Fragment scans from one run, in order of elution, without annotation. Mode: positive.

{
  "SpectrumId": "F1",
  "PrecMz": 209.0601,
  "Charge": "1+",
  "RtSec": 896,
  "productMz": [135.023, 209.061, 123.024, 203.938, 153.034, 173.039, 133.008, 161.039, 185.927, 149.039, 159.923, 147.023, 195.017],
  "relInt": [999, 594, 534, 446, 356, 265, 160, 150, 90, 74, 52, 50, 44]
}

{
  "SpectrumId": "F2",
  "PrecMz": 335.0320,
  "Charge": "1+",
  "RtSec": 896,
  "productMz": [260.995, 242.985, 149.012, 131.002, 167.023, 186.958, 296.223, 56.965, 253.289, 61.960],
  "relInt": [999, 599, 445, 194, 133, 77, 61, 60, 55, 49]
}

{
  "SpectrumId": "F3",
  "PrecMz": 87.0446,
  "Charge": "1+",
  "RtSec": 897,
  "productMz": [56.966, 69.071, 87.045, 84.015, 59.050, 55.055, 53.003, 75.010, 85.007, 57.034, 67.055, 74.976, 53.977, 84.952],
  "relInt": [999, 996, 839, 197, 162, 116, 62, 54, 48, 43, 42, 22, 20, 19]
}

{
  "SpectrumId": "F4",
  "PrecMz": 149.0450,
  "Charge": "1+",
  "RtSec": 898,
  "productMz": [91.058, 121.029, 93.037, 149.045, 73.047, 75.027, 65.039, 115.970],
  "relInt": [999, 527, 446, 434, 305, 233, 215, 159]
}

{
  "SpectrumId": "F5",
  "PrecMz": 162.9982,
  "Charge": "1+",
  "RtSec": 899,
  "productMz": [139.982, 116.966, 80.946, 151.018, 97.008, 145.008, 98.956, 133.008, 135.023, 137.039, 125.003, 121.065, 123.023, 78.997, 124.977, 105.034, 57.965],
  "relInt": [999, 524, 294, 218, 161, 102, 79, 64, 42, 40, 40, 24, 21, 20, 17, 16, 13]
}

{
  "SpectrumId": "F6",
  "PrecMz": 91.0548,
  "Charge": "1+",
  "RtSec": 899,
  "productMz": [88.005, 91.055, 89.003, 57.936, 65.039, 59.931, 72.938, 55.042, 58.933, 75.936, 84.946, 86.942],
  "relInt": [999, 906, 788, 438, 187, 182, 148, 65, 53, 49, 41, 40]
}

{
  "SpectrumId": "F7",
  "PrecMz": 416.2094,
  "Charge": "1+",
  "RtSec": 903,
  "productMz": [74.097, 219.320, 219.294, 90.898, 303.337, 62.860],
  "relInt": [999, 255, 127, 73, 73, 52]
}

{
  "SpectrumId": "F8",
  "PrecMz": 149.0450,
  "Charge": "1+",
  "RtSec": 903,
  "productMz": [91.058, 149.045, 93.037, 121.029, 75.027, 73.047, 115.971, 138.986, 93.055, 64.939, 121.038],
  "relInt": [999, 542, 423, 327, 312, 300, 140, 112, 100, 88, 83]
}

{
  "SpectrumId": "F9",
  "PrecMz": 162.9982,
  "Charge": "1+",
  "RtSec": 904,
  "productMz": [139.982, 116.966, 151.018, 80.946, 97.008, 145.008, 98.956, 137.039, 133.008, 135.023, 123.023, 125.003, 78.998, 121.065, 111.024, 55.935, 123.079, 57.071],
  "relInt": [999, 500, 253, 247, 186, 125, 83, 63, 56, 53, 40, 39, 30, 22, 15, 15, 14, 13]
}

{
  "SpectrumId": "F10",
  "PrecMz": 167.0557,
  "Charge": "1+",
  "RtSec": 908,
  "productMz": [167.056, 143.977, 140.975, 56.986, 118.962, 162.103],
  "relInt": [999, 400, 374, 298, 281, 277]
}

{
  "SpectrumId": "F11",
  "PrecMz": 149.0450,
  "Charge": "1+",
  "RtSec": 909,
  "productMz": [91.058, 93.037, 121.029, 149.044, 73.047, 75.027, 65.039, 121.038, 115.970, 70.914],
  "relInt": [999, 565, 509, 486, 318, 186, 115, 101, 99, 87]
}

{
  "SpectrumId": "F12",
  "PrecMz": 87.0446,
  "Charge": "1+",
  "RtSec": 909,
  "productMz": [69.071, 87.045, 56.966, 59.050, 84.016, 55.055, 75.010, 53.003, 57.070, 85.007, 57.034, 74.976, 67.055],
  "relInt": [999, 693, 461, 125, 86, 61, 54, 44, 26, 22, 21, 20, 18]
}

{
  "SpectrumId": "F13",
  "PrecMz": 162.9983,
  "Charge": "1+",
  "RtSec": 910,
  "productMz": [139.982, 116.966, 80.946, 151.018, 97.008, 145.008, 133.008, 98.956, 135.023, 137.039, 125.002, 78.998, 123.023, 121.065, 135.946, 90.948, 72.927, 57.070],
  "relInt": [999, 529, 281, 279, 217, 137, 100, 84, 67, 54, 52, 34, 28, 22, 19, 18, 16, 15]
}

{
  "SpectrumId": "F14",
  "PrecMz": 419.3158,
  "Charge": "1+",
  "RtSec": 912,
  "productMz": [71.086, 149.024, 57.071, 85.102, 265.306, 202.200, 338.789],
  "relInt": [999, 929, 531, 484, 49, 41, 40]
}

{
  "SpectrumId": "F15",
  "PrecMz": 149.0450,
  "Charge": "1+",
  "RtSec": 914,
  "productMz": [91.058, 93.037, 149.045, 121.029, 73.047, 75.027, 65.039, 121.038, 70.942, 82.888],
  "relInt": [999, 479, 452, 364, 330, 263, 140, 100, 67, 66]
}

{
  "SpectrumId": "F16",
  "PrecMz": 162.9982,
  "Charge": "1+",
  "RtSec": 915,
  "productMz": [139.982, 116.966, 151.018, 80.946, 97.008, 145.008, 133.008, 137.039, 135.023, 98.956, 125.003, 123.023, 78.998, 57.070, 121.065, 55.935, 105.070, 70.943],
  "relInt": [999, 466, 310, 268, 230, 168, 72, 71, 67, 66, 54, 47, 46, 32, 23, 17, 15, 12]
}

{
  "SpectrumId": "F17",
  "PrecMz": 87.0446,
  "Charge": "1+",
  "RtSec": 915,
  "productMz": [69.071, 87.045, 56.965, 59.050, 55.055, 84.016, 53.003, 70.066, 75.010, 67.055, 54.001],
  "relInt": [999, 681, 363, 124, 95, 54, 43, 36, 25, 21, 14]
}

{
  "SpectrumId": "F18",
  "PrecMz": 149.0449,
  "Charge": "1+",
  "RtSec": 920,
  "productMz": [91.058, 93.037, 149.045, 73.048, 121.028, 75.027, 121.039, 108.965, 115.970],
  "relInt": [999, 644, 597, 504, 425, 331, 143, 114, 110]
}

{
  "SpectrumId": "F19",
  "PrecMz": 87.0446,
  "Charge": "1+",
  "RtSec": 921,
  "productMz": [69.071, 87.045, 56.965, 59.050, 70.066, 55.055, 84.015, 53.003, 67.055, 53.039],
  "relInt": [999, 648, 258, 99, 89, 70, 49, 44, 25, 15]
}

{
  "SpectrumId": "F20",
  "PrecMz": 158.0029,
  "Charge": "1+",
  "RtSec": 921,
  "productMz": [125.003, 97.008, 106.992, 72.081, 78.998, 113.060, 102.092, 128.071, 148.018, 55.935, 146.961, 57.034, 150.969, 72.938, 74.060, 128.951, 113.964, 116.972],
  "relInt": [999, 389, 227, 72, 68, 55, 46, 39, 39, 30, 24, 21, 16, 15, 14, 14, 13, 12]
}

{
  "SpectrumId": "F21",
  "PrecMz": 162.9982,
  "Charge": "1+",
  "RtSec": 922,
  "productMz": [139.982, 116.966, 151.018, 80.946, 97.008, 145.008, 133.008, 98.956, 137.039, 135.023, 125.003, 123.023, 78.998, 121.065, 111.023, 135.080, 57.071, 106.992],
  "relInt": [999, 499, 371, 304, 247, 209, 101, 82, 79, 61, 50, 41, 40, 31, 29, 27, 25, 23]
}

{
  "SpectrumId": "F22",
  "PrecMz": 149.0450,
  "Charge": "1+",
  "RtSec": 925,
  "productMz": [91.058, 93.037, 149.045, 73.047, 121.029, 75.026, 65.039, 121.039, 115.970, 138.988, 116.966],
  "relInt": [999, 512, 461, 449, 388, 253, 125, 100, 91, 87, 74]
}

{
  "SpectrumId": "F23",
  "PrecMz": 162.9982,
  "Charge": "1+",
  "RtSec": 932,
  "productMz": [139.982, 116.966, 151.018, 97.008, 80.946, 145.008, 133.007, 98.956, 137.039, 135.023, 125.003, 78.997, 121.065, 123.024, 105.070, 135.081, 111.023],
  "relInt": [999, 484, 448, 348, 301, 190, 124, 91, 90, 84, 57, 50, 45, 40, 24, 21, 20]
}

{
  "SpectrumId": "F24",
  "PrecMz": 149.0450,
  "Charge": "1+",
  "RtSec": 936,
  "productMz": [91.058, 149.045, 93.037, 73.047, 121.029, 75.027, 65.039, 69.916],
  "relInt": [999, 501, 439, 426, 293, 175, 127, 69]
}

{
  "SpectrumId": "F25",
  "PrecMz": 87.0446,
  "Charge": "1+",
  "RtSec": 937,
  "productMz": [69.071, 87.045, 56.966, 59.050, 70.066, 55.055, 53.003, 84.016, 67.055, 69.034, 57.034, 67.894],
  "relInt": [999, 672, 235, 154, 125, 80, 63, 33, 27, 21, 19, 14]
}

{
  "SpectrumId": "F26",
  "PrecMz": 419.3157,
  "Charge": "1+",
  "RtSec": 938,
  "productMz": [71.086, 149.023, 85.102, 57.071, 219.750, 85.096, 303.322, 282.009],
  "relInt": [999, 899, 549, 489, 111, 75, 50, 37]
}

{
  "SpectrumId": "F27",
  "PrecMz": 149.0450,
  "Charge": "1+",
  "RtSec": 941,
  "productMz": [91.058, 93.037, 73.047, 149.045, 121.029, 75.027],
  "relInt": [999, 532, 490, 488, 396, 282]
}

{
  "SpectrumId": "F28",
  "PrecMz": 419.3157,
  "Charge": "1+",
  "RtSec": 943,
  "productMz": [71.086, 149.023, 85.102, 57.071, 219.747, 303.321, 372.765, 99.914],
  "relInt": [999, 878, 526, 486, 119, 61, 40, 38]
}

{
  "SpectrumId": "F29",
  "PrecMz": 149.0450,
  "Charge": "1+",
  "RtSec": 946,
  "productMz": [91.058, 149.045, 93.037, 73.047, 121.029, 75.027, 121.039, 65.039, 65.952, 80.023, 91.009],
  "relInt": [999, 499, 440, 436, 391, 287, 153, 134, 82, 81, 71]
}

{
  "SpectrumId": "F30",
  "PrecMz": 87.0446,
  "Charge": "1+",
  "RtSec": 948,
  "productMz": [69.071, 87.045, 56.966, 59.050, 70.066, 53.003, 55.055, 84.016, 67.055, 57.034, 69.034, 58.986],
  "relInt": [999, 653, 169, 151, 114, 78, 71, 40, 17, 16, 14, 13]
}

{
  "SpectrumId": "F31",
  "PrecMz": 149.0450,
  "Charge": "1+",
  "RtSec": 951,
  "productMz": [91.058, 93.037, 149.045, 73.047, 121.029, 75.027, 121.039, 65.039, 115.970, 56.038],
  "relInt": [999, 594, 510, 462, 385, 295, 134, 97, 91, 79]
}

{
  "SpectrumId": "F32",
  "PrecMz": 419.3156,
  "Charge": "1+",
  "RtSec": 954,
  "productMz": [71.086, 149.023, 57.071, 85.102, 364.909, 106.873],
  "relInt": [999, 809, 522, 500, 39, 38]
}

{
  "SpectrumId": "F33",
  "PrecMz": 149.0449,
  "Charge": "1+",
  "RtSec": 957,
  "productMz": [91.058, 149.045, 93.038, 73.047, 121.029, 75.027, 65.039, 115.971],
  "relInt": [999, 369, 365, 274, 262, 153, 87, 84]
}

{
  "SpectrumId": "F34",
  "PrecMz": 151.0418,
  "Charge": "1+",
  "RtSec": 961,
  "productMz": [81.070, 109.065, 95.086, 123.081],
  "relInt": [999, 996, 788, 738]
}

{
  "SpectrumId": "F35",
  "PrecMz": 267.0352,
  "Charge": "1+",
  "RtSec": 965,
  "productMz": [91.058, 73.047, 229.001, 252.982, 227.021, 76.096],
  "relInt": [999, 535, 431, 259, 153, 136]
}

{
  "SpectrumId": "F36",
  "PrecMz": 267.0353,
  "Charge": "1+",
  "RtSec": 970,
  "productMz": [91.058, 73.047, 229.002, 252.984, 227.022, 267.033, 247.012, 71.988, 265.019, 240.946, 153.173, 100.046],
  "relInt": [999, 430, 300, 188, 134, 120, 96, 82, 79, 78, 73, 64]
}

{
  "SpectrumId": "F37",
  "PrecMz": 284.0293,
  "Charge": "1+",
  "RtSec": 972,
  "productMz": [269.976, 269.999, 91.058, 268.997, 73.047, 228.042, 93.054, 267.999, 102.977, 189.884, 117.974, 197.026, 132.082, 65.902],
  "relInt": [999, 935, 876, 288, 284, 275, 226, 226, 216, 208, 207, 204, 193, 178]
}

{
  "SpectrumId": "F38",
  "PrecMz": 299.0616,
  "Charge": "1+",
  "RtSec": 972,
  "productMz": [285.028, 268.996, 91.058, 299.062, 73.047, 283.049, 227.040, 93.054, 267.019],
  "relInt": [999, 352, 243, 204, 143, 123, 81, 69, 37]
}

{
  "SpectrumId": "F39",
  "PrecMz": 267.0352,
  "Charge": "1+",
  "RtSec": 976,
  "productMz": [91.058, 73.047, 229.002, 252.983, 247.012, 227.022, 267.032, 211.027, 50.064, 75.022, 64.062, 85.109],
  "relInt": [999, 468, 287, 206, 95, 75, 73, 69, 53, 51, 47, 47]
}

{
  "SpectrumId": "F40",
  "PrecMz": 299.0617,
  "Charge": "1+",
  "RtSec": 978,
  "productMz": [285.028, 268.997, 91.058, 283.052, 299.063, 73.047, 227.040, 93.055, 224.878, 161.082, 267.022, 284.034],
  "relInt": [999, 367, 233, 135, 128, 123, 88, 80, 39, 28, 27, 26]
}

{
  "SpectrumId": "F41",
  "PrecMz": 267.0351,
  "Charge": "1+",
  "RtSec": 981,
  "productMz": [91.058, 73.047, 229.001, 252.984, 227.022, 265.021, 225.044],
  "relInt": [999, 464, 346, 176, 130, 99, 75]
}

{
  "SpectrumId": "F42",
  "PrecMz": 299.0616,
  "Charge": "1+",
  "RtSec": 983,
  "productMz": [285.028, 268.997, 91.058, 299.061, 283.050, 73.047, 227.040, 93.055, 267.018, 284.030, 225.044, 84.100, 75.044],
  "relInt": [999, 366, 238, 139, 132, 125, 90, 65, 62, 59, 39, 31, 29]
}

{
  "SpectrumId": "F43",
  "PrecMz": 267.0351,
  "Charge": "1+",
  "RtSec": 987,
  "productMz": [91.058, 73.047, 229.002, 252.984, 265.022, 221.961, 227.022, 221.984, 267.032, 225.042, 239.243],
  "relInt": [999, 675, 320, 224, 163, 126, 119, 99, 78, 74, 49]
}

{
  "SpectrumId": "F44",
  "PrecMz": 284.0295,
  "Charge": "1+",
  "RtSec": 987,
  "productMz": [269.998, 269.974, 91.058, 92.057, 73.047, 268.021, 226.115, 87.025],
  "relInt": [999, 579, 506, 252, 211, 197, 183, 173]
}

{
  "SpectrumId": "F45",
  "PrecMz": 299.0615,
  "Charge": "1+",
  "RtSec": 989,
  "productMz": [285.028, 268.997, 91.058, 283.050, 299.062, 73.047, 93.055, 227.042, 287.008, 75.044, 267.018, 73.025, 225.042, 107.855],
  "relInt": [999, 354, 196, 147, 123, 119, 72, 66, 40, 36, 31, 26, 26, 24]
}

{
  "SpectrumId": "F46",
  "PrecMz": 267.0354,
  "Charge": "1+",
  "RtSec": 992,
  "productMz": [91.058, 73.047, 229.001, 252.983, 265.021, 247.011, 227.022, 267.032, 76.883],
  "relInt": [999, 488, 302, 170, 128, 125, 63, 59, 43]
}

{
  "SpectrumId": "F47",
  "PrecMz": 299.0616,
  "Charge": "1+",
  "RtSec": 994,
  "productMz": [285.028, 268.996, 91.058, 283.049, 73.047, 299.060, 227.040, 93.054, 284.031, 267.018, 175.955],
  "relInt": [999, 351, 228, 153, 114, 110, 79, 47, 45, 30, 28]
}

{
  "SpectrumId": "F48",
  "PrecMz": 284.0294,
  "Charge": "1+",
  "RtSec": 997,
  "productMz": [269.998, 269.978, 91.058, 73.047, 172.094, 75.045],
  "relInt": [999, 973, 631, 336, 231, 176]
}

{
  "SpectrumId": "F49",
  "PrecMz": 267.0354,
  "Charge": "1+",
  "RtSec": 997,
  "productMz": [91.058, 73.047, 229.001, 252.983, 267.034, 227.022, 265.020, 247.012],
  "relInt": [999, 471, 268, 188, 127, 97, 79, 74]
}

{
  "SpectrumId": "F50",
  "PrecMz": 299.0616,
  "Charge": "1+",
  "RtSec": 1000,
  "productMz": [285.028, 268.996, 91.058, 283.049, 299.061, 73.047, 227.041, 93.055, 225.043, 284.031, 75.044, 286.064, 250.898, 170.022],
  "relInt": [999, 389, 207, 149, 144, 142, 87, 63, 48, 40, 35, 28, 27, 27]
}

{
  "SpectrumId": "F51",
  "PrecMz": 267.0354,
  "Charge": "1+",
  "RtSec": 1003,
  "productMz": [91.058, 73.047, 229.000, 252.984, 265.020, 225.042, 247.012, 251.005, 84.073, 74.097, 55.990],
  "relInt": [999, 524, 262, 230, 119, 85, 78, 56, 55, 52, 48]
}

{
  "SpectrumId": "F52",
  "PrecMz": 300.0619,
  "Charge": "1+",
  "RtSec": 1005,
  "productMz": [286.028, 269.997, 91.058, 78.937],
  "relInt": [999, 580, 206, 177]
}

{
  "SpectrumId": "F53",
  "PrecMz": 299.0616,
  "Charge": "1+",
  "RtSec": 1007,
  "productMz": [285.028, 268.997, 91.058, 219.753, 283.052, 73.047, 299.061, 227.040, 93.054, 75.044, 284.031, 267.998, 122.119, 251.969],
  "relInt": [999, 335, 231, 124, 122, 112, 91, 87, 77, 43, 39, 30, 26, 25]
}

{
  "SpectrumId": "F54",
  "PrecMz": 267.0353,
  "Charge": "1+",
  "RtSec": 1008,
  "productMz": [91.058, 73.047, 229.001, 252.984, 221.971, 267.034, 227.022, 265.020],
  "relInt": [999, 519, 284, 200, 155, 136, 118, 71]
}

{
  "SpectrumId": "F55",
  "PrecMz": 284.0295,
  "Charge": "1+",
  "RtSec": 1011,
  "productMz": [269.998, 269.975, 91.058, 73.047, 227.037, 80.999, 93.055],
  "relInt": [999, 583, 454, 243, 170, 141, 136]
}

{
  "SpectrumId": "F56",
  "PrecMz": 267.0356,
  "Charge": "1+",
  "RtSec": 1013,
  "productMz": [91.058, 73.047, 229.001, 252.983, 267.035, 265.020, 221.976, 247.012, 227.021, 221.955, 106.042, 108.950],
  "relInt": [999, 476, 342, 166, 146, 125, 121, 115, 73, 73, 58, 56]
}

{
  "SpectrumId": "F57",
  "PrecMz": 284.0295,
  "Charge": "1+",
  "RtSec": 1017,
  "productMz": [269.997, 91.058, 269.974, 73.047, 93.055, 92.057],
  "relInt": [999, 527, 430, 208, 197, 131]
}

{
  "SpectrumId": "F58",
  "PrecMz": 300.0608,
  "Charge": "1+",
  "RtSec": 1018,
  "productMz": [286.028, 269.996, 225.126, 91.057, 191.209, 222.919, 168.129, 103.898, 65.900],
  "relInt": [999, 379, 257, 176, 167, 149, 134, 127, 126]
}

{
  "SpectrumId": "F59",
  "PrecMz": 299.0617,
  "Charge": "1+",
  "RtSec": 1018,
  "productMz": [285.028, 268.997, 91.058, 283.050, 73.048, 299.061, 227.041, 93.055, 225.042, 214.811, 65.970],
  "relInt": [999, 340, 202, 146, 107, 86, 63, 48, 34, 30, 26]
}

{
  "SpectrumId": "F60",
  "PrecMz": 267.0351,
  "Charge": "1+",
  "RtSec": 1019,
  "productMz": [91.058, 73.047, 229.002, 252.982, 267.034, 265.020, 247.013, 227.021],
  "relInt": [999, 471, 318, 224, 144, 131, 90, 79]
}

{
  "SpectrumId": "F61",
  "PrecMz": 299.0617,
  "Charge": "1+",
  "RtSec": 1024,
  "productMz": [285.028, 268.997, 91.058, 283.049, 73.047, 299.060, 227.042, 93.054, 267.018, 75.044, 284.031, 225.042, 196.224, 188.788, 89.869],
  "relInt": [999, 352, 251, 192, 135, 101, 65, 62, 50, 40, 33, 30, 29, 29, 29]
}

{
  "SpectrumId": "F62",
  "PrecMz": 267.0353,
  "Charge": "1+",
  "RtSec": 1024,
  "productMz": [91.058, 73.047, 229.001, 252.983, 267.035, 265.021, 227.021, 247.011, 116.124],
  "relInt": [999, 458, 253, 209, 140, 120, 75, 62, 48]
}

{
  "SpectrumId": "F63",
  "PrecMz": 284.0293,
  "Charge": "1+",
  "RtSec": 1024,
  "productMz": [269.977, 269.999, 91.058, 93.055, 73.048, 280.084, 200.820, 74.103],
  "relInt": [999, 891, 524, 291, 268, 191, 188, 149]
}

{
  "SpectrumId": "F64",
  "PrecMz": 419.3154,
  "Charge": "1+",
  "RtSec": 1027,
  "productMz": [71.086, 149.023, 57.071, 85.102],
  "relInt": [999, 963, 567, 498]
}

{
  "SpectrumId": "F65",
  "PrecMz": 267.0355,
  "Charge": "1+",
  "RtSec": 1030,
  "productMz": [91.058, 73.047, 229.001, 252.984, 225.043, 227.022, 265.021, 267.032, 85.994, 61.046, 204.938, 169.211],
  "relInt": [999, 530, 351, 215, 109, 104, 102, 74, 64, 61, 60, 57]
}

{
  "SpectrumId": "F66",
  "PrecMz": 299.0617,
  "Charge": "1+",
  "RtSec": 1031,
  "productMz": [285.028, 268.997, 91.058, 73.047, 283.051, 299.061, 227.041, 93.055, 225.042, 75.045],
  "relInt": [999, 371, 217, 120, 120, 91, 59, 52, 41, 38]
}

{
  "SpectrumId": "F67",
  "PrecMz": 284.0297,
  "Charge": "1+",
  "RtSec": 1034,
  "productMz": [269.975, 269.999, 91.058, 52.047],
  "relInt": [999, 953, 709, 216]
}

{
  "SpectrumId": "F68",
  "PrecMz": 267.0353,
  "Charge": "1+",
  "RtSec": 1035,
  "productMz": [91.058, 73.047, 229.001, 252.983, 265.020, 267.032, 227.022, 70.016, 126.987],
  "relInt": [999, 570, 263, 184, 125, 103, 77, 60, 58]
}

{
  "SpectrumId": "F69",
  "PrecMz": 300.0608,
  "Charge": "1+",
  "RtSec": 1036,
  "productMz": [286.028, 269.996, 284.050, 243.854, 300.062, 91.058, 268.996],
  "relInt": [999, 470, 327, 172, 163, 160, 139]
}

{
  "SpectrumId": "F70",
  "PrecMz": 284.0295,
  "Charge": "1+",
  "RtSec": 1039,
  "productMz": [269.997, 269.975, 91.058, 73.047, 155.881, 89.050, 268.017, 231.817],
  "relInt": [999, 635, 350, 245, 168, 166, 158, 153]
}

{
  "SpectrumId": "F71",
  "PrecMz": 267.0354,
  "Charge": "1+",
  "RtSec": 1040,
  "productMz": [91.058, 73.047, 229.001, 252.983, 221.960, 267.034, 227.022, 265.021, 242.217, 56.026, 93.969, 211.025],
  "relInt": [999, 592, 272, 200, 165, 146, 107, 88, 69, 62, 58, 56]
}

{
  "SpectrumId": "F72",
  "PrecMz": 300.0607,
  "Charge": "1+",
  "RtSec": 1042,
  "productMz": [286.028, 269.999, 284.047, 194.155, 53.059],
  "relInt": [999, 335, 179, 150, 139]
}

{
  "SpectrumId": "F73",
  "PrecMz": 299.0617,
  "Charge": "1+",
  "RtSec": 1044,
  "productMz": [285.028, 268.997, 91.058, 283.049, 299.061, 73.047, 227.040, 93.055, 267.018, 75.044, 284.032, 120.887, 152.933],
  "relInt": [999, 373, 316, 189, 148, 142, 92, 79, 62, 48, 43, 34, 31]
}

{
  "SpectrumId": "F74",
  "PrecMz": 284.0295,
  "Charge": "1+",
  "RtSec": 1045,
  "productMz": [269.998, 269.975, 91.058, 73.047, 93.055, 268.022, 129.008, 111.860],
  "relInt": [999, 962, 718, 300, 220, 205, 199, 166]
}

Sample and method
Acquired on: Q Exactive HF
Preparation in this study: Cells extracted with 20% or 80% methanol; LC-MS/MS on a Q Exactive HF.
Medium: BG11
Run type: medium control
Extract: 20% methanol
Project: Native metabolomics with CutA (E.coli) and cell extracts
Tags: Native metabolomics, CutA
